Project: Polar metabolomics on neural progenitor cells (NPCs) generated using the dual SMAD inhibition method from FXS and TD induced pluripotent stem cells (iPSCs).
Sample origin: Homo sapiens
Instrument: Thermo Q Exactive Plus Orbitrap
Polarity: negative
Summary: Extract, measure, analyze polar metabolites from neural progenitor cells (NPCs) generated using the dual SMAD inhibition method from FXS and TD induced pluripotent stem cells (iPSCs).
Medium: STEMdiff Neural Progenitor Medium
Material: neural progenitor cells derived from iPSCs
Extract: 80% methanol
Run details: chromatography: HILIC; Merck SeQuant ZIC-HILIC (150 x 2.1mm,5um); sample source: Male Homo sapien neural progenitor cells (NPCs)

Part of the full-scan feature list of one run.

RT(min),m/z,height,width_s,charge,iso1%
1.90,738.510,2.4e5,7,-,-
1.90,122.023,2.0e5,21,-,-
1.90,179.093,1.9e5,22,-,-
1.90,313.078,1.9e5,12,-,-
1.90,378.745,1.6e5,7,-,-
1.90,209.067,1.6e5,6,-,-
1.90,223.028,1.5e5,18,-,-
1.93,750.546,4.4e5,28,1,48
1.93,722.514,4.3e5,16,1,51
1.93,447.134,6.7e5,9,1,20
1.93,281.249,5.2e5,35,1,24
1.93,536.505,3.0e5,12,1,34
1.95,766.539,9.2e5,9,-,-
1.95,714.509,4.6e5,17,1,46
1.95,248.080,3.4e5,9,2,15
1.95,741.528,2.6e5,7,-,-
1.95,269.131,1.9e5,9,1,20
1.95,870.587,1.8e5,14,-,-
1.95,688.492,1.5e5,16,1,21
1.95,297.243,1.5e5,14,-,-
1.97,742.540,1.1e6,25,1,54
1.97,271.155,2.6e5,9,1,16
1.97,388.155,2.2e5,10,1,32
1.97,267.197,1.9e5,9,-,-
1.98,236.096,6.1e5,8,1,13
1.98,339.301,1.8e5,10,1,22
2.00,221.154,1.0e6,9,1,11
2.00,844.572,5.3e5,17,1,49
2.00,716.524,4.5e5,31,-,-
2.00,325.166,3.8e5,13,-,-
2.00,790.523,3.6e5,13,1,58
2.00,767.531,3.3e5,14,-,-
2.00,279.124,2.6e5,8,-,-
2.00,816.541,2.3e5,10,-,-
2.00,253.217,2.3e5,38,1,14
2.00,307.155,2.1e5,10,-,-
2.00,95.979,2.0e5,14,-,-
2.00,255.160,1.8e5,10,-,-
2.00,236.105,1.7e5,11,-,-
2.00,110.071,1.7e5,11,-,-
2.00,646.454,1.7e5,24,-,-
2.00,131.060,1.7e5,7,-,-
2.00,251.165,1.4e5,10,-,-
2.00,239.059,3.2e5,17,-,-
2.00,549.104,2.1e5,7,1,29
2.00,295.155,1.7e5,13,-,-
2.02,846.588,1.3e6,28,1,53
2.02,199.170,6.6e5,13,-,-
2.02,671.466,3.7e5,18,1,43
2.02,700.530,3.2e5,34,1,56
2.02,726.545,2.3e5,31,-,-
2.02,385.178,2.2e5,9,1,23
2.02,217.084,2.1e5,11,-,-
2.02,269.212,1.8e5,14,-,-
2.02,149.071,1.7e5,9,-,-
2.02,108.027,1.7e5,6,-,-
2.02,175.025,1.7e5,6,-,-
2.02,148.070,1.6e5,6,-,-
2.02,700.499,1.6e5,16,-,-
2.02,181.051,1.6e5,7,-,-
2.02,167.045,1.4e5,11,-,-
2.03,411.239,9.7e5,10,1,24
2.03,263.165,3.4e5,10,1,16
2.03,297.171,2.6e5,10,1,18
2.04,401.088,4.6e5,7,1,23
2.04,645.451,4.1e5,21,-,-
2.04,269.140,3.5e5,10,1,11
2.04,265.181,3.2e5,10,1,16
2.04,744.553,2.3e5,31,-,-
2.04,274.048,2.2e5,10,-,-
2.04,291.160,1.6e5,14,-,-
2.05,427.234,6.9e5,10,1,24
2.05,327.181,5.4e5,8,1,19
2.05,362.172,2.3e5,8,-,-
2.05,528.273,1.5e5,13,1,24
2.05,336.128,1.4e5,9,-,-
2.07,673.482,5.2e5,27,-,-
2.07,717.528,2.2e5,21,-,-
2.07,249.149,2.0e5,17,1,13
2.07,211.133,2.0e5,7,-,-
2.07,73.028,1.8e5,8,-,-
2.07,129.029,1.5e5,7,-,-
2.07,185.154,1.4e5,8,-,-
2.09,171.138,5.8e5,14,-,-
2.09,752.561,3.2e5,35,1,47
2.09,768.557,2.7e5,35,-,-
2.09,91.176,1.5e5,27,-,-
2.09,182.963,1.4e5,6,-,-
2.10,253.145,3.2e5,13,1,14
2.10,254.031,1.9e5,8,-,-
2.12,763.562,3.7e5,17,-,-
2.12,283.155,2.0e5,13,-,-
2.12,329.191,3.4e5,7,1,19
2.14,794.554,7.1e5,31,-,-
2.14,429.250,2.1e5,13,1,22
2.16,221.082,1.0e6,7,1,17
2.16,165.040,9.9e5,10,-,-
2.16,478.294,4.4e5,10,1,24
2.16,848.600,3.7e5,30,-,-
2.16,699.497,3.3e5,24,-,-
2.16,849.471,1.8e5,7,-,-
2.16,805.446,1.7e5,10,-,-
2.16,129.045,1.5e5,13,-,-
2.19,225.089,1.3e6,10,1,12
2.19,117.020,1.1e6,10,-,-
2.19,228.089,9.4e5,10,1,12
2.19,177.091,7.2e5,10,-,-
2.19,182.046,5.1e5,18,-,-
2.19,795.558,3.5e5,28,-,-
2.19,226.109,2.8e5,8,-,-
2.19,85.003,2.7e5,14,-,-
2.19,199.081,2.6e5,10,-,-
2.19,271.095,2.6e5,6,-,-
2.19,101.982,2.5e5,18,-,-
2.19,215.068,2.4e5,20,-,-
2.19,217.109,2.3e5,6,-,-
2.19,764.564,2.2e5,11,-,-
2.19,107.060,2.2e5,17,-,-
2.19,120.032,2.2e5,14,-,-
2.19,674.485,2.2e5,30,-,-
2.19,148.070,2.1e5,16,-,-
2.19,761.418,1.9e5,7,-,-
2.19,175.025,1.9e5,17,-,-
2.19,188.065,1.9e5,7,-,-
2.19,201.041,1.9e5,16,-,-
2.19,178.025,1.7e5,8,-,-
2.19,122.024,1.7e5,17,-,-
2.19,265.085,1.5e5,8,-,-
2.19,616.472,2.0e5,21,-,-
2.19,480.310,1.6e5,11,1,30
2.21,207.052,2.2e5,58,-,-
2.21,123.038,1.9e5,7,-,-
2.21,188.082,1.8e5,11,-,-
2.21,205.109,1.4e5,8,-,-
2.23,211.097,5.3e5,10,-,-
2.23,195.052,2.5e5,33,-,-
2.23,194.056,2.1e5,21,-,-
2.23,163.069,1.9e5,13,-,-
2.23,174.030,1.9e5,16,-,-
2.23,174.049,1.8e5,7,-,-
2.23,101.034,1.7e5,14,-,-
2.23,195.067,1.6e5,8,-,-
2.23,283.131,1.5e5,13,-,-
2.23,145.059,1.4e5,6,-,-
2.24,556.326,2.2e5,10,1,27
2.26,213.113,7.7e5,7,-,-
2.26,163.075,1.8e5,11,-,-
2.26,728.560,1.6e5,8,-,-
2.28,167.107,3.9e5,8,-,-
2.28,199.115,3.7e5,11,-,-
2.30,242.176,5.2e5,6,1,11
2.30,849.606,1.8e5,7,-,-
2.30,185.111,1.4e5,17,-,-
2.33,91.039,1.5e5,8,-,-
2.33,124.047,1.5e5,11,-,-
2.35,129.091,7.2e5,11,-,-
2.35,171.102,4.5e5,13,-,-
2.35,106.043,3.1e5,13,-,-
2.37,373.151,1.5e5,7,-,-
2.40,207.012,2.4e5,6,-,-
2.42,130.058,6.0e5,6,-,-
2.42,157.086,4.4e5,7,-,-
2.42,285.126,4.3e5,6,1,31
2.43,603.263,7.7e5,4,1,34
2.43,602.266,1.8e5,6,-,-
2.44,112.984,1.3e6,9,-,-
2.44,149.060,3.7e5,7,-,-
2.44,319.116,3.0e5,6,-,-
2.44,106.036,2.9e5,17,-,-
2.44,333.111,2.4e5,6,1,18
2.44,178.026,2.4e5,17,-,-
2.44,556.234,2.3e5,6,1,32
2.44,903.465,2.0e5,6,-,-
2.44,238.128,1.8e5,8,-,-
2.45,236.093,8.7e5,4,1,12
2.45,415.067,2.4e5,5,-,-
2.45,313.130,2.4e5,5,-,-
2.45,522.192,2.1e5,6,-,-
2.45,309.102,1.5e5,4,-,-
2.47,202.108,9.3e5,6,-,-
2.47,213.963,8.5e5,10,-,-
2.47,187.098,3.3e5,44,-,-
2.47,220.084,2.7e5,4,-,-
2.47,147.075,1.6e5,30,-,-
2.52,76.003,1.0e6,23,-,-
2.52,84.019,5.0e5,28,-,-
2.52,141.029,4.8e5,31,-,-
2.52,139.014,3.3e5,31,-,-
2.52,72.008,2.4e5,43,-,-
2.52,166.025,2.3e5,36,-,-
2.52,96.019,2.3e5,9,-,-
2.52,192.041,2.3e5,31,-,-
2.52,181.072,2.2e5,31,-,-
2.52,167.045,2.2e5,36,-,-
2.52,148.014,2.2e5,11,-,-
2.52,188.082,2.1e5,7,-,-
2.52,186.066,1.8e5,16,-,-
2.52,101.982,1.8e5,13,-,-
2.52,108.027,1.7e5,23,-,-
2.52,181.051,1.7e5,6,-,-
